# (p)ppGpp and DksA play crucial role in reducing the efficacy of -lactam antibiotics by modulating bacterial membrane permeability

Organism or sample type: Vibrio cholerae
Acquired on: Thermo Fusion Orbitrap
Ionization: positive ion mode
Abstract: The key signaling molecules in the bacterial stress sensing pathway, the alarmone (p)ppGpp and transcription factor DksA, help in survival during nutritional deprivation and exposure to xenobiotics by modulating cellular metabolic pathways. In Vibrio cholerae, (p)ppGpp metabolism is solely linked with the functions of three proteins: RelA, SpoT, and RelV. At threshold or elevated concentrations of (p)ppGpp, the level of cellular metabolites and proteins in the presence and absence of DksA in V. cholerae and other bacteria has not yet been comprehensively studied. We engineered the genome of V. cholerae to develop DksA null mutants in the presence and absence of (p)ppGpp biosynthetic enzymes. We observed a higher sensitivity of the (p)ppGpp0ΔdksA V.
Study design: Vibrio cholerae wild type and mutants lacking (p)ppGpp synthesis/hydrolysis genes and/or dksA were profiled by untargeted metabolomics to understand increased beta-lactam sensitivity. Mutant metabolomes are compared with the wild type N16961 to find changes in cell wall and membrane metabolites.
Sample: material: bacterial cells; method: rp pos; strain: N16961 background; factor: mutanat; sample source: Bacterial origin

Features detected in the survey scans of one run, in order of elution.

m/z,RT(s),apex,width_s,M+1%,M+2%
198.0373,460,4.3e3,44,-,-
250.2013,460,4.0e3,39,-,-
173.0809,462,5.6e3,39,-,-
171.0630,462,5.3e3,30,-,-
435.2955,462,3.9e3,12,-,-
273.2425,464,1.2e4,342,-,-
122.0894,464,4.2e3,16,-,-
223.8841,464,3.8e3,16,-,-
568.8194,465,3.3e4,5,94,-
88.0839,465,7.7e3,122,-,-
116.0166,465,6.6e3,192,-,-
133.9588,465,3.6e3,11,-,-
547.3325,467,2.5e4,5,-,-
183.0628,467,2.4e4,11,-,-
167.1065,467,1.6e4,21,-,-
205.0119,467,1.1e4,163,-,-
171.1014,467,8.2e3,7,-,-
175.0965,467,7.5e3,9,-,-
213.1486,467,7.0e3,122,-,-
192.9444,467,6.6e3,167,-,-
223.0967,467,5.6e3,28,-,-
209.1173,467,5.2e3,25,-,-
212.0530,467,5.0e3,28,-,-
189.1122,467,4.9e3,7,-,-
227.1279,467,4.6e3,25,-,-
148.9757,469,1.9e4,25,-,-
150.0155,469,5.4e3,44,-,-
365.1056,469,4.8e3,18,-,-
177.1121,471,2.4e4,9,-,-
85.0649,471,8.8e3,106,-,-
185.0802,471,7.2e3,37,-,-
374.2286,471,6.6e3,11,-,-
243.2319,471,4.2e3,28,-,-
158.1257,471,3.5e3,18,-,-
344.2544,472,2.8e4,7,-,-
131.1067,472,1.1e4,11,-,-
218.0280,472,1.1e4,25,-,-
123.0034,472,8.8e3,138,-,-
117.1023,472,5.2e3,124,-,-
104.0707,472,4.8e3,16,-,-
193.0836,474,1.8e4,9,-,-
183.0992,474,1.0e4,57,-,-
163.1118,474,4.9e3,32,-,-
225.1471,474,3.8e3,27,-,-
195.0628,476,1.4e4,9,-,-
189.0887,476,8.4e3,12,-,-
122.0094,476,6.9e3,25,-,-
146.0812,476,6.0e3,255,-,-
71.9520,476,4.6e3,16,-,-
103.0063,476,4.4e3,16,-,-
207.0992,478,2.3e4,7,-,-
181.0836,478,9.6e3,53,-,-
659.7253,478,8.9e3,9,-,-
282.2792,478,6.2e3,119,-,-
241.1799,478,5.6e3,124,-,-
187.0713,478,4.3e3,27,-,-
165.9255,478,3.9e3,12,-,-
247.0941,480,1.8e4,9,-,-
378.2388,480,1.4e4,9,-,-
225.1123,480,8.8e3,11,-,-
271.1177,480,6.9e3,9,-,-
329.1572,481,8.0e3,12,-,-
185.0808,481,7.4e3,23,-,-
252.1887,481,4.9e3,43,-,-
102.0093,481,4.6e3,21,-,-
255.1955,481,4.3e3,11,-,-
195.1228,481,4.3e3,11,-,-
141.0911,483,2.1e4,59,-,-
347.2042,483,2.1e4,9,-,-
140.0319,483,1.2e4,190,-,-
241.1409,483,6.6e3,7,-,-
179.0679,483,3.7e3,16,-,-
866.7203,485,2.6e4,5,101,-
358.2702,485,9.5e3,7,-,-
71.0493,485,6.3e3,64,-,-
144.9482,485,5.1e3,44,-,-
308.8618,485,4.9e3,39,-,-
221.1163,485,4.4e3,16,-,-
145.0860,485,3.8e3,12,-,-
359.2106,487,8.4e3,149,-,-
175.1329,487,6.4e3,218,-,-
137.0296,487,6.3e3,165,-,-
139.0503,487,5.3e3,18,-,-
277.0959,487,4.8e3,25,-,-
206.0668,487,4.8e3,32,-,-
225.1096,487,4.4e3,30,-,-
299.1490,488,2.4e4,9,-,-
149.0962,488,1.1e4,14,-,-
207.1592,488,5.8e3,16,-,-
205.1223,488,5.2e3,34,-,-
520.1392,488,5.1e3,9,-,-
281.2476,488,4.4e3,25,-,-
229.1432,488,4.4e3,11,-,-
284.2949,490,1.1e4,291,-,-
441.3072,490,9.1e3,11,-,-
172.9786,490,6.7e3,64,-,-
181.0496,490,4.4e3,16,-,-
153.0066,490,4.3e3,20,-,-
239.1270,490,3.9e3,32,-,-
164.1046,492,1.9e4,11,-,-
